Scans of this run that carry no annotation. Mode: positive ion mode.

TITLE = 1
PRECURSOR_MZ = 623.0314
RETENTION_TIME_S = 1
# m/z	rel. int.
269.9256	4
287.9358	4
289.9317	7
290.9166	4
291.9271	4
329.9493	4
331.9449	11
333.9406	3
351.9522	9
353.9469	4
373.9578	4
393.9641	19
395.9604	4
413.9716	14
415.9666	12
455.9833	19
457.9800	6
475.9909	21
477.9859	35
478.9854	4
540.0043	87
541.0065	11
558.0162	30
559.0195	3
623.0322	100

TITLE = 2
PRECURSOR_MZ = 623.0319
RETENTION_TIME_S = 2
# m/z	rel. int.
269.9238	4
289.9321	6
290.9156	4
329.9477	4
331.9442	11
351.9521	8
353.9479	4
393.9644	22
395.9597	4
413.9718	13
415.9661	12
455.9832	19
457.9791	6
475.9904	20
477.9856	37
478.9862	4
540.0043	90
541.0068	11
558.0156	32
623.0314	100

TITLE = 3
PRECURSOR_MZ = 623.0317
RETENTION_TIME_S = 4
# m/z	rel. int.
269.9252	4
289.9330	6
290.9162	4
291.9272	4
331.9452	11
351.9513	8
353.9476	4
373.9573	4
393.9644	19
395.9612	4
413.9717	12
415.9668	13
455.9830	17
457.9798	6
475.9906	20
477.9861	32
478.9844	4
540.0045	84
541.0072	9
558.0154	29
623.0313	100

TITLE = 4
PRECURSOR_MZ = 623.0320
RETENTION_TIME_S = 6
# m/z	rel. int.
125.9657	4
269.9236	4
289.9314	7
291.9273	3
329.9498	3
331.9439	11
351.9518	7
353.9474	4
373.9572	4
393.9642	20
395.9591	4
413.9718	13
415.9671	12
455.9833	18
457.9788	5
475.9896	20
477.9857	33
478.9838	4
540.0039	87
541.0072	10
558.0146	26
559.0178	4
623.0310	100

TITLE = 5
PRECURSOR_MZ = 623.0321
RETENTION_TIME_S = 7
# m/z	rel. int.
269.9239	4
287.9359	4
289.9318	7
290.9149	4
291.9271	4
311.9369	4
329.9497	4
331.9450	12
351.9521	8
353.9477	4
373.9576	4
393.9644	21
395.9594	4
413.9708	15
415.9672	13
455.9829	19
457.9790	6
475.9907	22
477.9855	36
478.9814	4
540.0040	89
541.0059	10
558.0154	28
623.0311	100

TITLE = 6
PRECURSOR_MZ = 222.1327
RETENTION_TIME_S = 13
# m/z	rel. int.
91.0238	5
93.0396	5
115.0273	6
117.0431	9
119.0465	5
120.0543	4
121.0386	14
134.0718	17
135.0560	3
144.0574	25
145.0416	8
146.0376	6
147.0447	32
160.0543	5
161.0614	3
162.0698	100
163.0731	9

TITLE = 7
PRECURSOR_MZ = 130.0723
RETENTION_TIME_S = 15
# m/z	rel. int.
70.0311	100
71.0171	5
71.0342	11
72.0474	4
84.0477	4
86.0276	4
97.0590	4
103.0259	4
105.0419	4
117.0296	17

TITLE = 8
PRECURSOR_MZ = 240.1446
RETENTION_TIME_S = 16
# m/z	rel. int.
93.0398	3
115.0273	3
117.0428	7
119.0464	3
120.0542	3
121.0385	10
134.0719	13
144.0573	18
145.0415	6
146.0374	4
147.0447	22
160.0540	4
162.0698	100
163.0730	10
178.0661	3

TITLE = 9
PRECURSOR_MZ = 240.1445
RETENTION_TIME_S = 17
# m/z	rel. int.
91.0238	3
93.0397	3
105.0415	4
115.0273	4
117.0428	7
119.0465	3
120.0543	3
121.0386	11
133.0398	4
134.0719	13
144.0574	19
145.0415	6
146.0376	4
147.0447	22
160.0540	4
162.0699	100
163.0732	9
178.0664	6

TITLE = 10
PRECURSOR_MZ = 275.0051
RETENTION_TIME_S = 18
# m/z	rel. int.
105.0417	2
154.0428	2
181.0566	8
195.0734	12
196.0812	22
197.0845	3
228.0739	5
259.9810	57
260.9837	8
261.9793	50
262.9825	4
275.0053	100

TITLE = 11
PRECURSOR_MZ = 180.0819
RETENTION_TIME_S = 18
# m/z	rel. int.
77.0060	7
79.0219	12
91.0238	33
93.0404	15
94.0353	7
95.0197	6
103.0259	22
105.0417	63
106.0416	10
107.0215	10
107.0564	6
108.0522	7
115.0276	58
116.0315	8
117.0422	33
118.0385	18
119.0465	23
120.0544	7
121.0387	52
122.0381	6
131.0250	7
132.0560	12
133.0399	30
134.0374	8
134.0720	25
135.0199	11
144.0570	27
145.0397	16
146.0374	24
147.0448	41
148.0507	7
149.0604	11
160.0533	12
162.0701	100
163.0723	13
178.0648	12

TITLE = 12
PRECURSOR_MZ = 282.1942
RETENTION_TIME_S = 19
# m/z	rel. int.
117.0431	3
121.0387	7
134.0721	7
144.0574	11
145.0416	4
147.0449	13
162.0699	100
163.0732	10

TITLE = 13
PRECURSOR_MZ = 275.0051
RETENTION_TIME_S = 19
# m/z	rel. int.
154.0429	3
155.0502	2
181.0565	9
195.0733	13
196.0811	24
197.0841	3
228.0739	6
259.9810	64
260.9836	9
261.9791	56
262.9824	4
275.0053	100

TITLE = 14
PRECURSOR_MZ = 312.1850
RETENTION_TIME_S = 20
# m/z	rel. int.
81.0386	5
83.0537	7
91.0235	6
93.0399	5
98.0313	12
100.0831	23
105.0419	13
107.0211	91
108.0249	7
117.0447	5
119.0223	8
119.0589	6
121.0376	5
129.0441	6
131.0612	7
133.0403	5
137.0363	5
143.0621	7
145.0419	6
147.0551	6
157.0432	8
157.0790	9
162.0701	15
164.0857	4
165.0480	5
166.1021	7
167.0639	13
170.0526	6
185.0763	13
195.0623	7
206.1361	34
207.1384	4
213.0743	100
214.0788	10
252.1812	5
312.1850	10

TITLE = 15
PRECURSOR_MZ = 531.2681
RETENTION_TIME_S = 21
# m/z	rel. int.
134.0719	3
147.0451	3
162.0699	96
163.0732	11
206.0638	100
207.0671	12

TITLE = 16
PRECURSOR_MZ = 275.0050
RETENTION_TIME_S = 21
# m/z	rel. int.
154.0430	2
155.0499	2
181.0567	8
195.0735	12
196.0813	23
197.0847	3
228.0739	6
259.9811	62
260.9838	8
261.9792	54
262.9821	4
275.0054	100

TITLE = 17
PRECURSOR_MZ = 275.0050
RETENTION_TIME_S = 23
# m/z	rel. int.
154.0432	2
181.0565	9
195.0735	13
196.0810	24
197.0844	3
228.0737	6
259.9810	61
260.9839	9
261.9790	55
262.9822	4
275.0053	100

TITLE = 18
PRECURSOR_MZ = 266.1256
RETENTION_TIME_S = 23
# m/z	rel. int.
91.0236	6
93.0400	7
94.0349	4
105.0409	5
107.0215	4
107.0573	3
115.0272	7
117.0430	12
119.0463	6
120.0537	6
121.0384	15
129.0432	3
132.0557	3
133.0394	3
134.0718	27
135.0559	5
144.0573	24
145.0415	13
145.0602	4
146.0376	6
147.0449	30
148.0477	3
160.0535	7
161.0646	4
162.0698	100
163.0728	10
166.0292	4
203.1253	10
206.0636	10
219.1577	29
220.1612	4

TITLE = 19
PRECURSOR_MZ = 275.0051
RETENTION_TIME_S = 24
# m/z	rel. int.
154.0431	3
181.0566	10
195.0734	14
196.0813	25
197.0836	3
228.0742	6
259.9810	66
260.9835	9
261.9792	58
262.9819	4
275.0053	100

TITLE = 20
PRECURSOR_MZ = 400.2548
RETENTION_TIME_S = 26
# m/z	rel. int.
114.1007	100
115.1041	9
138.0676	18
154.1003	19
170.0971	41
171.1003	4
186.1294	7
188.0341	69
189.0371	9
205.0623	11
260.1519	3

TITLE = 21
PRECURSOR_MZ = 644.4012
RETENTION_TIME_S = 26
# m/z	rel. int.
95.0554	4
100.0831	29
109.0737	4
146.0944	100
147.0974	9
162.0701	4
191.0521	4
245.1031	3
259.1199	3
421.2534	8
548.3571	5
566.3675	60
567.3703	22
568.3744	6
626.3895	4
644.3994	7

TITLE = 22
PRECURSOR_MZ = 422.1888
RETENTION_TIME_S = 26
# m/z	rel. int.
81.0018	4
81.0377	4
93.0396	7
95.0558	5
98.0307	51
99.0151	12
99.0341	3
99.0509	9
100.0834	3
105.0421	4
111.0524	4
121.0384	3
139.0517	16
156.0793	3
162.0699	6
175.0315	10
177.0305	4
192.0597	8
194.0534	3
196.1149	12
210.0727	10
212.0696	3
257.1620	3
262.1045	4
272.0922	10
274.0897	3
290.1039	100
291.1075	14
292.1012	30
332.1527	20
333.1568	5
334.1505	7

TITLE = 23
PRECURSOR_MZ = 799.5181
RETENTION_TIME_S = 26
# m/z	rel. int.
114.1007	100
115.1042	7
154.1006	9
170.0972	7
188.0342	39
189.0376	5
205.0619	80
206.0647	10
207.0585	4
241.1763	5
260.1509	3
292.1787	4
332.1531	4
374.1833	19
375.1884	5
444.1719	10
464.2347	5
496.2602	19
497.2639	5
559.3308	34
560.3334	13
561.3331	3
767.4916	76
768.4943	38
769.4949	13
799.5172	45

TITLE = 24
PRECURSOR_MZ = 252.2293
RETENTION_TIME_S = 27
# m/z	rel. int.
71.0264	6
79.0213	2
81.0377	3
83.0539	7
88.0562	8
91.0246	5
93.0394	2
95.0555	2
104.0410	1
105.0042	1
105.0420	3
107.0574	1
117.0435	1
125.0817	29
126.0845	2
129.0451	1
131.0597	2
153.1161	2
162.0687	3
167.0636	1
170.1447	32
171.1473	4
179.0657	1
179.9733	1
207.1682	4
222.0749	10
223.0826	2
250.1410	1
250.2012	1
252.2293	100

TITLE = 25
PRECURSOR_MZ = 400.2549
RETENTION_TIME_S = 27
# m/z	rel. int.
114.1006	100
115.1041	9
138.0671	20
154.1004	17
170.0968	39
171.0995	5
186.1296	8
188.0340	67
189.0372	9
205.0620	12
238.0748	10
260.1515	3
283.1314	6
342.1975	5

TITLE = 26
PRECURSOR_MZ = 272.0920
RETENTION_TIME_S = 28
# m/z	rel. int.
81.0015	10
81.0377	7
91.0238	9
93.0411	7
95.0553	5
98.0313	5
105.0420	14
107.0210	6
117.0422	7
119.0580	8
121.0765	4
124.0130	14
129.0439	11
131.0618	6
133.0404	4
133.9753	4
141.0469	5
143.0627	7
145.0768	4
147.0225	6
147.0948	6
155.0626	6
157.0786	5
159.0956	6
167.0648	4
169.0807	5
171.0973	5
181.0546	8
192.0613	9
195.0737	15
196.0806	23
225.0736	5
226.0805	4
228.0767	4
259.9809	100
272.0931	13

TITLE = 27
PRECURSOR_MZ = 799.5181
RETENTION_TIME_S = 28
# m/z	rel. int.
114.1006	100
115.1043	6
154.1000	17
162.0711	13
170.0989	8
188.0346	57
189.0367	7
205.0623	98
206.0656	10
241.1763	6
336.1350	6
349.1869	7
373.1902	7
374.1829	20
375.1901	9
389.1848	6
391.2006	10
405.2161	6
415.2052	6
417.1488	11
431.2314	7
433.2525	6
445.2148	5
447.2336	7
449.2429	7
460.2350	9
464.2363	10
496.2603	24
497.2624	8
559.3292	44
560.3317	14
561.3312	8
767.4894	84
768.4949	48
769.4974	17
799.5160	46

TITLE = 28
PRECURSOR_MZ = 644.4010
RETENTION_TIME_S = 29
# m/z	rel. int.
93.0399	3
95.0558	4
100.0830	30
105.0413	3
107.0576	4
109.0737	5
119.0596	4
121.0745	5
135.0928	4
145.0776	3
146.0944	100
147.0961	8
162.0698	8
163.0549	4
171.0970	3
173.1124	3
190.0681	3
191.0514	4
258.1356	11
259.1207	4
332.1744	13
349.1899	4
421.2535	5
548.3551	5
566.3671	48
567.3701	17
568.3716	4
626.3909	5
644.4005	5

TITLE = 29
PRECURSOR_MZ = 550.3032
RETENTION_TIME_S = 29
# m/z	rel. int.
100.0827	5
114.0638	6
114.1007	100
115.1053	8
116.0438	4
142.0623	9
160.1120	8
162.0690	9
163.0209	21
486.3032	55
487.3069	17
528.3154	3
550.3032	33

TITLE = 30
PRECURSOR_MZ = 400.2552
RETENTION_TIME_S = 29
# m/z	rel. int.
91.0232	6
95.0563	7
105.0414	6
109.0358	5
114.1008	94
115.1047	6
119.0596	5
123.0540	6
131.0605	5
133.0773	7
135.0559	8
138.0676	14
139.0879	9
145.0775	5
154.1009	18
162.0694	10
163.0549	12
170.0977	34
171.0986	6
186.1293	7
188.0338	56
189.0362	9
200.1846	5
205.0626	9
220.0625	24
235.0749	35
236.0786	6
238.0748	100
239.0786	5
272.2102	5
283.1322	31
342.1966	8
343.1954	11
343.2303	6
397.9708	5
398.2040	7

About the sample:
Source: Moorena bouillonii
Instrument: impact HD
Shrimp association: nonshrimp
Latitude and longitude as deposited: 13.44 N, 144.64 E
Extract: dichloromethane-methanol (2:1)
Setting: Guam
Material: cyanobacterial biomass
Study: Moorena bouillonii extracts
MassIVE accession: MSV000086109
